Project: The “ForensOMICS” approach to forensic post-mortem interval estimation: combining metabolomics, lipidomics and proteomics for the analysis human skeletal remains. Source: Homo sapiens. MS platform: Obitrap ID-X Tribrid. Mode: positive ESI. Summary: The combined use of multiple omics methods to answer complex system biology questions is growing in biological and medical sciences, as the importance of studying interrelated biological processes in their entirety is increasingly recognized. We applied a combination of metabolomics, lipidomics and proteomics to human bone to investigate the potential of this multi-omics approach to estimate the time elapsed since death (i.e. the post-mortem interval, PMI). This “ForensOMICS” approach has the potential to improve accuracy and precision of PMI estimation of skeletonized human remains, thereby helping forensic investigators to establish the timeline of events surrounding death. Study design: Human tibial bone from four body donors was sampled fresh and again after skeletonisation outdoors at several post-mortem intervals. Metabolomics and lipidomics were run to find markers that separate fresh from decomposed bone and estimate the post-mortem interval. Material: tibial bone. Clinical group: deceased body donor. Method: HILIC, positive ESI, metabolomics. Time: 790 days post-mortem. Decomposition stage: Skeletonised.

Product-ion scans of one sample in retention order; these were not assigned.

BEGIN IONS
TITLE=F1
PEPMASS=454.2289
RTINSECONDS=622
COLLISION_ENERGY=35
454.2284 84
390.1740 51
316.1914 32
229.1172 94
186.1277 26
155.0811 83
127.0862 35
70.0648 100
END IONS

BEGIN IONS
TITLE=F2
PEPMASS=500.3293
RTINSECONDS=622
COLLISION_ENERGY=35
500.3304 100
483.3047 10
375.4636 8
329.7922 9
300.8339 8
294.8743 9
244.0253 10
175.1326 18
169.1079 10
117.0906 20
70.0649 10
END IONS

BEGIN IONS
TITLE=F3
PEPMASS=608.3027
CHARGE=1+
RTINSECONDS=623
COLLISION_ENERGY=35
608.3015 100
511.2527 9
341.1818 7
310.0788 7
177.1121 8
171.0759 6
133.0853 10
89.0593 16
END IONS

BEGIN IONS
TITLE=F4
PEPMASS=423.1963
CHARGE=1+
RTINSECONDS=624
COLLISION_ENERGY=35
423.1964 100
405.1859 11
393.1855 17
369.2289 5
369.1993 5
334.0075 5
319.1169 7
309.8205 6
265.1267 11
197.1312 6
170.1780 6
164.0575 5
155.1960 5
154.9108 5
72.9657 6
70.9631 5
END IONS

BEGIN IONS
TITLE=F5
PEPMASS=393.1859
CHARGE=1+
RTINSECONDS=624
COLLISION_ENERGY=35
393.1856 100
348.1639 7
300.3747 3
265.1263 5
END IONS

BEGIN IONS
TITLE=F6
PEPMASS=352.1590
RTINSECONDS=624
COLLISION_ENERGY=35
352.1589 100
322.1477 8
251.2416 6
237.6623 6
228.6692 6
173.4595 40
133.7480 7
112.3537 6
106.3680 5
74.4953 7
61.8150 6
60.5265 6
END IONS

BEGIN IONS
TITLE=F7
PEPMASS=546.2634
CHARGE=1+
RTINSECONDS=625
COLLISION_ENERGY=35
546.2634 100
528.2527 2
447.1955 22
361.1841 8
137.1431 1
87.1126 1
END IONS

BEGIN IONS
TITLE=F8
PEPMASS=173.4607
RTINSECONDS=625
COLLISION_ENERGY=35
146.1123 44
116.0701 91
98.9483 47
70.0649 100
56.0283 42
END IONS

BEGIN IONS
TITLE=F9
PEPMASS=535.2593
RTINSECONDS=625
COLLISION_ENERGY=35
535.2587 100
419.1981 4
416.7592 3
380.9311 3
362.1799 4
348.1446 3
336.1638 6
324.7402 3
187.1499 3
163.9142 3
133.0851 4
END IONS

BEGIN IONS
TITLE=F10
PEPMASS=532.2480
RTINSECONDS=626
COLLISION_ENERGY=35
532.2479 100
307.1377 7
255.9840 3
203.7834 4
116.1301 4
86.9657 3
END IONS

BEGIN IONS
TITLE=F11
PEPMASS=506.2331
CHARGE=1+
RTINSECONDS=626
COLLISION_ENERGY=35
506.2330 100
473.0888 4
361.8395 5
291.1423 5
280.7909 3
104.1176 3
91.9553 3
83.8817 3
END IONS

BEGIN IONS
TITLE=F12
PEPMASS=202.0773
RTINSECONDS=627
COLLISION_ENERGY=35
202.0771 100
165.1398 3
113.8862 4
86.9853 3
77.9006 4
55.9220 4
END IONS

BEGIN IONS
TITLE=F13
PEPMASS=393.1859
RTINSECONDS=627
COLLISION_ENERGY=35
393.1854 100
390.3288 13
334.0174 12
274.9192 14
205.1158 11
141.8727 11
108.8504 11
93.9568 11
END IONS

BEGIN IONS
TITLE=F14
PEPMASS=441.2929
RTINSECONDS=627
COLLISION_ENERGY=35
441.2943 100
335.9659 8
274.8801 10
214.1297 12
213.1438 9
207.0507 8
197.1027 24
129.1019 30
107.9172 9
72.0806 17
66.9614 9
END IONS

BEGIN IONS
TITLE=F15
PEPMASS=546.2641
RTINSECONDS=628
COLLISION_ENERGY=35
546.2640 100
447.1954 9
168.1715 4
137.8832 5
END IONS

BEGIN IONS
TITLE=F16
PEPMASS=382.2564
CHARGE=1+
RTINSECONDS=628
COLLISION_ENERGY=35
382.2561 100
268.1763 8
254.1606 15
207.8943 6
181.2059 8
138.8197 6
129.1019 12
124.0460 7
70.0648 16
END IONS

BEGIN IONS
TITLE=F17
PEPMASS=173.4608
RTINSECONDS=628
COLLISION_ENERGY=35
116.0703 90
70.0649 100
60.9848 61
52.9299 56
END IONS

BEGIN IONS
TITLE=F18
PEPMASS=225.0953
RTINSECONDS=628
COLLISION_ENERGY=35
225.0953 100
160.0980 9
106.9188 9
100.9697 9
END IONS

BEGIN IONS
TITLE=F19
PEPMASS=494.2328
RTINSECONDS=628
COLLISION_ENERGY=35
494.2327 100
403.3224 7
375.8796 8
348.1637 11
261.1524 7
164.8819 6
END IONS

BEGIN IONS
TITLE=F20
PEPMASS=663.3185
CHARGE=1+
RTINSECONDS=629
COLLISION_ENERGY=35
663.3163 100
607.3871 3
551.3253 3
495.2628 6
490.2374 7
464.2204 5
406.7438 2
348.0159 3
336.1640 5
233.0112 3
164.8082 2
106.0707 2
86.0466 2
85.9101 2
END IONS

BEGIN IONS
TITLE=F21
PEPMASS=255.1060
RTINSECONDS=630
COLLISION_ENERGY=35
255.1058 100
225.0962 17
153.9427 11
73.9485 11
END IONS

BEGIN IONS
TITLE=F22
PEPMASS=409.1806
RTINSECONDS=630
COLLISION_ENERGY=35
409.1805 100
379.1701 13
322.1488 7
179.1207 4
171.0640 5
88.0592 4
75.9323 4
67.0664 4
END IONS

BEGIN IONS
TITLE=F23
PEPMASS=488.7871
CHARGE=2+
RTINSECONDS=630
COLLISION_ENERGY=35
781.4334 100
780.4460 92
660.9498 34
600.3508 31
419.1295 34
367.4691 32
354.2119 35
321.1102 36
278.5804 33
254.1482 40
233.7939 28
228.4156 38
210.8645 30
207.6987 30
201.8168 33
179.0474 28
173.4569 86
172.7747 27
169.1330 88
168.3701 28
160.8224 24
155.0808 38
142.3777 24
129.2515 23
128.7699 22
119.9291 20
115.0699 19
112.3672 25
109.0868 17
99.0497 19
END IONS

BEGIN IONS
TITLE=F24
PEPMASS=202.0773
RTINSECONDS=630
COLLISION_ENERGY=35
202.0772 100
176.1356 3
155.1895 3
115.1056 3
102.0910 4
END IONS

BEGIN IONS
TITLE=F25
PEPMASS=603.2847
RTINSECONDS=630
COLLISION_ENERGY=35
603.2847 100
586.2593 4
504.2178 6
361.1831 4
296.9497 3
295.8483 3
177.0872 3
166.0506 3
90.1274 3
END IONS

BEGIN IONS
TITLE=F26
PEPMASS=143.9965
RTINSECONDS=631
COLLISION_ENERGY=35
116.9713 82
98.0960 100
84.0898 45
61.9881 46
58.9186 50
END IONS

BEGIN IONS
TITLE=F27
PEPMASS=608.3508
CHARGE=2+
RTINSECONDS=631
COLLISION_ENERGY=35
940.5611 30
891.5050 34
608.3504 100
591.3569 34
544.3196 29
291.2998 23
266.3791 19
190.2687 22
173.4647 20
173.4573 44
169.1332 23
147.3853 17
147.3748 27
147.3638 29
147.3552 37
147.3447 25
144.8178 17
141.8551 17
138.1284 17
127.6873 13
125.5547 15
122.4576 16
119.3308 14
END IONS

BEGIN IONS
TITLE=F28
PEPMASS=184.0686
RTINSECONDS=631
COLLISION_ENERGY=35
127.9271 100
79.9649 80
66.0692 79
58.0648 97
57.8926 87
END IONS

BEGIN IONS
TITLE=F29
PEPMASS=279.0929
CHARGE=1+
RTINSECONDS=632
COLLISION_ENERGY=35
201.9615 17
194.2755 18
173.4656 40
173.4567 100
168.1952 19
113.6974 19
102.9190 17
69.5956 16
68.8324 17
63.7987 17
59.3415 17
END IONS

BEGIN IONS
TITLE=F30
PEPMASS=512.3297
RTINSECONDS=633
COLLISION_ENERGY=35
512.3297 100
505.8985 12
484.0040 10
352.8153 10
318.2267 11
175.1699 10
89.0593 17
70.0648 27
END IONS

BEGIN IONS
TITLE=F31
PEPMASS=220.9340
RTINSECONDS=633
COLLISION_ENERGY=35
198.1442 40
177.1944 37
94.9184 48
90.9764 100
54.0462 38
END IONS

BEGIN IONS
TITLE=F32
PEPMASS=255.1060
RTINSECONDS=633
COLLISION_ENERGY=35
255.1056 100
211.0790 24
151.8725 20
149.0729 18
148.0325 18
84.8722 18
64.9122 19
55.0100 17
END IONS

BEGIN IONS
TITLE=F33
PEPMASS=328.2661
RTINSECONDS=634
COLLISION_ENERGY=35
304.2300 19
283.1756 14
221.0375 14
215.2052 13
210.2684 16
119.1336 13
117.0727 30
109.8709 14
98.9838 52
93.0362 100
75.0258 45
73.0282 20
END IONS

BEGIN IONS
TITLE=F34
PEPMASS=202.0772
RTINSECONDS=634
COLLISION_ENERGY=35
202.0771 100
190.1435 3
102.0907 4
69.0145 3
END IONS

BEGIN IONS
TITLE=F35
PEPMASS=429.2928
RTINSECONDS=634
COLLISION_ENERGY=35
429.2929 100
411.2006 22
306.9129 16
268.1902 17
244.1283 18
169.1307 17
70.0649 31
END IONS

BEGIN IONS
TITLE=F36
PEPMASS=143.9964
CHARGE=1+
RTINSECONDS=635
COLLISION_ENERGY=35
116.9717 69
98.0961 100
84.9594 58
63.9900 45
END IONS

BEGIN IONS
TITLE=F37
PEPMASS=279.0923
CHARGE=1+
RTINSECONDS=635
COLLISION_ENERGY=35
228.4725 54
226.7967 51
173.4633 100
118.9801 47
101.6147 51
66.3179 54
65.3107 50
59.7137 47
END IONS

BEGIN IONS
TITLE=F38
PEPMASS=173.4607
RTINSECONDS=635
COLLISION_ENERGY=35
146.1882 82
144.9485 100
127.0659 72
120.9788 85
118.0650 79
117.9895 69
80.8944 88
59.9162 88
END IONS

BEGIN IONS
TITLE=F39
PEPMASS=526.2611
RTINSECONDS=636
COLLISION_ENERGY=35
526.2614 100
439.6720 37
376.8033 30
226.1176 39
212.1954 27
155.1508 30
127.0860 39
89.0595 32
87.9232 28
85.1090 26
END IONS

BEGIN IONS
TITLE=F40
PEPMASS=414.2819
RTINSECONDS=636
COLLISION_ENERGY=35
414.2824 100
316.3262 11
292.1476 11
271.1536 29
230.8134 10
222.7539 11
198.9547 12
169.1076 18
156.9216 11
121.0642 16
70.0649 26
END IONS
